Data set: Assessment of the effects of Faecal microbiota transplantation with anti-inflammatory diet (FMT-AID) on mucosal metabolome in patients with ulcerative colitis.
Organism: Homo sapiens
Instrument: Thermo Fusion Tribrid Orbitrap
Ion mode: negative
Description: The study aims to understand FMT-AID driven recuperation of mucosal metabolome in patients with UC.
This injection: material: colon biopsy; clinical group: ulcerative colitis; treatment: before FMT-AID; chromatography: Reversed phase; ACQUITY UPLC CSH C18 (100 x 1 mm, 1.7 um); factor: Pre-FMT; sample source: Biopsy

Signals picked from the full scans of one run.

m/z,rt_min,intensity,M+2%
431.229,9.27,5.8e4,-
227.129,9.27,5.7e4,-
411.239,9.27,4.9e4,-
297.135,9.27,3.2e4,-
399.202,9.27,2.8e4,-
335.102,9.27,2.4e4,-
221.118,9.27,2.0e4,-
90.996,9.27,1.7e4,-
279.124,9.27,1.7e4,-
271.155,9.27,1.6e4,-
130.928,9.27,1.2e4,-
238.078,9.27,1.1e4,-
462.299,9.30,1.2e5,-
407.240,9.30,9.9e4,-
383.244,9.30,9.6e4,-
286.203,9.30,7.8e4,-
272.187,9.30,7.1e4,-
294.184,9.30,5.3e4,-
172.958,9.30,2.1e4,-
301.166,9.30,1.7e4,-
405.205,9.30,1.5e4,-
415.234,9.30,1.2e4,-
299.186,9.30,9.1e3,-
115.934,9.30,8.1e3,-
177.092,9.33,4.7e4,-
327.218,9.33,2.1e4,-
473.182,9.33,2.1e4,-
409.223,9.33,2.0e4,-
279.160,9.33,1.9e4,-
100.935,9.33,9.4e3,-
481.300,9.33,9.1e3,-
269.140,9.36,7.8e4,-
487.193,9.36,6.9e4,-
481.176,9.36,5.8e4,-
233.118,9.36,4.5e4,-
189.128,9.36,3.3e4,-
238.072,9.36,2.0e4,-
130.929,9.36,1.5e4,-
173.118,9.40,1.2e5,-
658.173,9.40,7.9e4,-
682.150,9.40,5.7e4,-
728.156,9.40,5.5e4,-
632.173,9.40,5.1e4,-
293.180,9.40,3.9e4,-
187.007,9.40,3.6e4,-
73.352,9.40,3.6e4,-
90.994,9.40,3.1e4,-
209.082,9.40,2.4e4,-
750.138,9.40,2.3e4,-
441.249,9.40,1.9e4,-
668.171,9.40,1.5e4,-
208.922,9.40,8.2e3,-
429.213,9.42,8.8e4,-
421.221,9.42,7.8e4,-
241.145,9.42,4.6e4,-
335.223,9.42,4.0e4,-
330.175,9.42,3.5e4,-
195.103,9.42,1.6e4,-
185.118,9.45,2.9e4,-
223.134,9.45,2.8e4,-
267.160,9.45,2.1e4,-
341.161,9.45,9.0e3,-
785.475,9.48,1.1e5,-
187.134,9.48,1.0e5,-
227.048,9.48,1.0e5,-
464.277,9.48,8.9e4,-
403.190,9.48,8.3e4,-
394.296,9.48,7.0e4,-
430.208,9.48,6.0e4,-
229.045,9.48,3.3e4,-
714.453,9.48,2.8e4,-
504.308,9.48,1.4e4,-
375.218,9.48,1.4e4,-
116.942,9.48,8.4e3,-
256.192,9.51,8.3e4,-
191.108,9.51,7.1e4,-
640.401,9.51,7.0e4,-
686.421,9.51,5.5e4,-
700.437,9.51,4.9e4,-
91.013,9.51,3.6e4,-
311.186,9.51,2.9e4,-
269.078,9.51,2.8e4,-
672.405,9.51,2.4e4,-
239.060,9.51,1.6e4,-
486.228,9.51,1.5e4,-
452.923,9.51,1.1e4,-
315.181,9.54,4.9e4,-
211.134,9.54,3.4e4,-
331.192,9.54,2.5e4,-
199.134,9.54,1.0e4,-
330.899,9.54,8.7e3,-
221.155,9.57,1.2e5,-
377.158,9.57,9.6e4,-
464.315,9.57,4.2e4,-
255.079,9.57,3.8e4,-
209.155,9.57,3.5e4,-
423.134,9.57,2.9e4,-
427.230,9.57,1.0e4,-
568.266,9.57,1.0e4,-
510.253,9.57,1.0e4,-
397.260,9.60,9.2e4,-
329.153,9.60,7.4e4,-
210.077,9.60,6.3e4,-
355.176,9.60,6.2e4,-
429.151,9.60,4.9e4,-
195.139,9.60,3.9e4,-
220.147,9.60,3.4e4,-
337.166,9.60,3.0e4,-
356.172,9.60,2.8e4,-
447.166,9.60,2.5e4,-
345.148,9.60,2.1e4,-
299.187,9.60,1.6e4,-
146.966,9.60,1.4e4,-
207.012,9.60,1.2e4,-
217.145,9.60,1.2e4,-
271.065,9.60,8.1e3,-
377.233,9.63,1.1e5,-
401.195,9.63,1.0e5,-
280.083,9.63,5.4e4,-
339.182,9.63,4.2e4,-
325.202,9.63,3.5e4,-
293.167,9.63,3.4e4,-
365.140,9.63,2.4e4,-
244.138,9.63,2.3e4,-
338.234,9.63,2.1e4,-
287.187,9.63,2.0e4,-
481.300,9.63,1.6e4,-
243.947,9.63,7.9e3,-
215.129,9.66,9.5e4,-
169.123,9.66,7.5e4,-
426.226,9.66,5.3e4,-
307.192,9.66,2.9e4,-
355.249,9.66,2.5e4,-
307.155,9.66,2.0e4,-
130.928,9.66,1.5e4,-
117.925,9.66,1.1e4,-
546.282,9.66,1.0e4,-
100.935,9.66,9.2e3,-
166.051,9.66,8.6e3,-
100.944,9.66,8.4e3,-
447.236,9.69,7.2e4,-
179.071,9.69,4.5e4,-
349.202,9.69,3.5e4,-
255.160,9.69,3.3e4,-
437.267,9.69,2.0e4,-
227.165,9.72,1.1e5,-
413.217,9.72,7.9e4,-
425.302,9.72,7.4e4,-
343.140,9.72,7.2e4,-
158.978,9.72,5.9e4,-
399.202,9.72,4.7e4,-
491.229,9.72,4.6e4,-
146.938,9.72,4.5e4,-
357.265,9.72,3.2e4,-
189.932,9.72,2.7e4,-
259.192,9.72,2.5e4,-
281.143,9.72,2.3e4,-
247.170,9.72,2.0e4,-
295.156,9.72,1.8e4,-
297.135,9.72,1.8e4,-
392.208,9.72,1.4e4,-
295.192,9.72,1.4e4,-
477.282,9.72,1.2e4,-
112.988,9.72,1.0e4,-
381.265,9.75,7.3e4,-
741.438,9.75,4.2e4,-
229.181,9.75,2.6e4,-
506.325,9.75,1.8e4,-
289.148,9.75,1.5e4,-
435.236,9.78,4.6e4,-
387.194,9.78,3.4e4,-
435.285,9.78,2.0e4,-
535.266,9.81,1.1e5,-
395.221,9.81,6.4e4,-
213.150,9.81,6.0e4,-
436.283,9.81,1.6e4,-
271.228,9.81,1.6e4,-
457.191,9.81,1.5e4,-
475.164,9.81,1.2e4,-
257.140,9.81,1.2e4,-
463.208,9.81,1.1e4,-
558.334,9.84,1.7e4,-
315.218,9.84,1.1e4,-
126.031,9.84,1.1e4,-
267.124,9.87,6.4e4,-
311.186,9.87,4.9e4,-
359.223,9.87,4.3e4,-
717.438,9.87,4.2e4,-
636.350,9.87,3.9e4,-
522.192,9.87,3.5e4,-
341.161,9.87,1.6e4,-
223.134,9.87,1.1e4,-
257.176,9.90,9.7e4,-
241.145,9.90,7.1e4,-
469.365,9.90,5.1e4,-
451.164,9.90,4.8e4,42
432.161,9.90,2.2e4,-
427.158,9.90,2.1e4,-
269.176,9.90,1.7e4,-
417.214,9.90,1.4e4,-
213.015,9.90,1.3e4,-
281.155,9.93,7.6e4,-
374.328,9.93,3.9e4,-
283.243,9.93,3.3e4,-
534.357,9.93,2.9e4,-
313.079,9.93,2.6e4,-
403.210,9.93,2.1e4,-
303.291,9.93,1.8e4,-
363.210,9.93,1.6e4,-
305.176,9.93,1.6e4,-
281.176,9.93,1.3e4,-
480.328,9.93,1.2e4,-
403.158,9.96,1.2e5,-
548.297,9.96,1.2e5,-
371.220,9.96,1.2e5,-
475.198,9.96,1.1e5,-
433.191,9.96,7.4e4,-
201.150,9.96,6.2e4,-
343.213,9.96,3.3e4,-
349.238,9.96,2.9e4,-
287.223,9.96,2.8e4,-
718.441,9.96,2.0e4,-
449.163,9.96,1.9e4,-
580.235,9.96,1.8e4,-
631.474,9.96,1.4e4,-
616.285,9.96,1.3e4,-
531.273,9.96,1.1e4,-
418.182,9.96,1.1e4,-
243.197,9.99,6.5e4,-
488.315,9.99,5.7e4,-
334.091,9.99,5.0e4,-
173.538,9.99,4.8e4,-
490.166,9.99,4.6e4,-
690.396,9.99,3.6e4,-
300.255,9.99,2.9e4,-
439.208,9.99,2.3e4,-
193.100,9.99,1.9e4,-
480.289,9.99,1.5e4,-
501.178,9.99,1.4e4,-
448.156,9.99,1.3e4,-
326.766,10.02,4.8e4,-
172.958,10.02,2.5e4,-
607.474,10.02,2.2e4,-
255.233,10.02,2.0e4,-
303.243,10.02,1.9e4,-
130.947,10.02,1.3e4,-
68.996,10.02,1.1e4,-
313.239,10.05,1.2e5,-
277.181,10.05,1.0e5,-
380.281,10.05,5.7e4,-
468.273,10.05,3.6e4,-
339.210,10.05,3.4e4,-
303.223,10.05,2.5e4,-
435.297,10.05,2.4e4,-
453.232,10.05,1.9e4,-
422.132,10.05,1.8e4,-
130.929,10.05,1.2e4,-
301.239,10.05,1.2e4,-
840.747,10.05,1.1e4,-
359.163,10.05,1.1e4,-
112.988,10.05,9.1e3,-
275.165,10.08,1.2e5,-
347.184,10.08,9.0e4,-
239.165,10.08,7.6e4,-
264.088,10.08,4.4e4,-
666.396,10.08,3.6e4,-
392.317,10.08,2.7e4,-
470.324,10.08,2.3e4,-
271.192,10.11,8.5e4,-
491.276,10.11,8.1e4,-
367.192,10.11,4.6e4,-
165.019,10.11,3.7e4,-
283.192,10.11,3.4e4,-
398.132,10.11,2.5e4,-
265.157,10.11,2.4e4,-
229.054,10.11,2.3e4,-
295.192,10.11,1.9e4,-
157.087,10.11,1.9e4,-
307.191,10.11,1.3e4,-
215.129,10.11,1.3e4,-
437.291,10.11,1.3e4,-
184.916,10.11,9.3e3,-
247.170,10.14,5.6e4,-
337.239,10.14,4.4e4,-
91.013,10.14,3.2e4,-
325.238,10.14,2.9e4,-
347.199,10.14,2.9e4,-
239.068,10.14,2.7e4,-
325.195,10.14,1.4e4,-
162.982,10.14,1.3e4,-
426.302,10.14,1.1e4,-
191.020,10.14,1.1e4,-
645.340,10.17,1.1e5,-
389.237,10.17,6.6e4,-
448.307,10.17,5.3e4,-
642.396,10.17,5.1e4,-
391.270,10.17,5.1e4,-
302.634,10.17,3.5e4,-
409.191,10.17,1.9e4,-
255.197,10.17,1.8e4,-
130.929,10.17,1.6e4,-
483.333,10.17,1.5e4,-
100.922,10.17,1.1e4,-
112.999,10.17,1.1e4,-
265.101,10.17,1.1e4,-
389.210,10.17,9.1e3,-
402.359,10.20,6.9e4,-
466.167,10.20,6.5e4,-
257.212,10.20,4.0e4,-
470.349,10.20,3.5e4,-
377.210,10.20,2.7e4,-
424.156,10.20,2.7e4,-
388.156,10.20,2.2e4,-
381.228,10.20,1.9e4,-
414.323,10.20,1.9e4,-
328.664,10.20,1.8e4,-
452.315,10.20,1.6e4,-
455.248,10.20,1.5e4,-
666.060,10.20,1.1e4,-
183.030,10.20,1.1e4,-
483.273,10.23,8.9e4,-
572.482,10.23,8.6e4,30
315.197,10.23,5.2e4,-
427.164,10.23,5.2e4,-
599.501,10.23,5.1e4,-
369.174,10.23,3.2e4,-
408.161,10.23,2.5e4,-
669.459,10.23,2.5e4,-
429.159,10.23,2.4e4,-
584.516,10.23,2.2e4,-
510.292,10.23,2.1e4,-
175.078,10.23,1.9e4,-
371.200,10.23,1.7e4,-
544.377,10.23,1.7e4,-
291.164,10.23,1.7e4,-
187.942,10.23,1.6e4,-
311.179,10.23,1.4e4,-
521.381,10.23,1.2e4,-
186.114,10.23,1.2e4,-
510.253,10.23,1.2e4,-
336.160,10.23,1.1e4,-
300.152,10.23,1.1e4,-
394.175,10.23,9.6e3,-
140.035,10.23,9.3e3,-
657.331,10.23,9.3e3,-
467.349,10.26,1.0e5,-
267.144,10.26,1.0e5,-
293.179,10.26,9.8e4,-
229.181,10.26,3.8e4,-
333.136,10.26,2.9e4,-
355.195,10.26,2.2e4,-
764.524,10.26,2.1e4,-
369.228,10.26,1.9e4,-
130.929,10.26,1.4e4,-
242.176,10.26,1.1e4,-
363.254,10.28,3.1e4,-
584.528,10.28,2.6e4,-
325.196,10.28,1.6e4,-
155.002,10.28,1.4e4,-
356.979,10.28,1.4e4,-
145.931,10.28,1.1e4,-
68.996,10.28,1.1e4,-
112.023,10.28,1.0e4,-
522.284,10.31,9.6e4,-
305.212,10.31,8.1e4,-
509.289,10.31,8.0e4,-
383.223,10.31,7.5e4,-
668.457,10.31,6.4e4,-
309.207,10.31,4.9e4,-
477.250,10.31,4.8e4,-
571.289,10.31,4.6e4,-
328.162,10.31,4.5e4,-
393.172,10.31,4.5e4,-
520.377,10.31,3.3e4,-
595.289,10.31,2.8e4,-
407.187,10.31,2.8e4,-
598.308,10.31,1.8e4,-
774.529,10.31,1.4e4,-
337.206,10.31,1.4e4,-
885.551,10.31,1.4e4,-
267.155,10.31,1.3e4,-
497.349,10.31,1.2e4,-
232.932,10.31,1.2e4,-
103.003,10.31,1.2e4,-
168.030,10.31,1.1e4,-
304.914,10.31,1.1e4,-
123.009,10.31,1.1e4,-
810.530,10.31,1.0e4,-
160.976,10.31,8.8e3,-
599.321,10.34,1.3e5,-
417.241,10.34,1.2e5,-
241.181,10.34,1.2e5,-
285.207,10.34,9.5e4,-
231.932,10.34,9.3e4,-
619.289,10.34,9.2e4,-
776.545,10.34,4.8e4,-
471.242,10.34,4.0e4,-
327.164,10.34,3.3e4,-
409.236,10.34,2.5e4,-
484.276,10.34,2.4e4,-
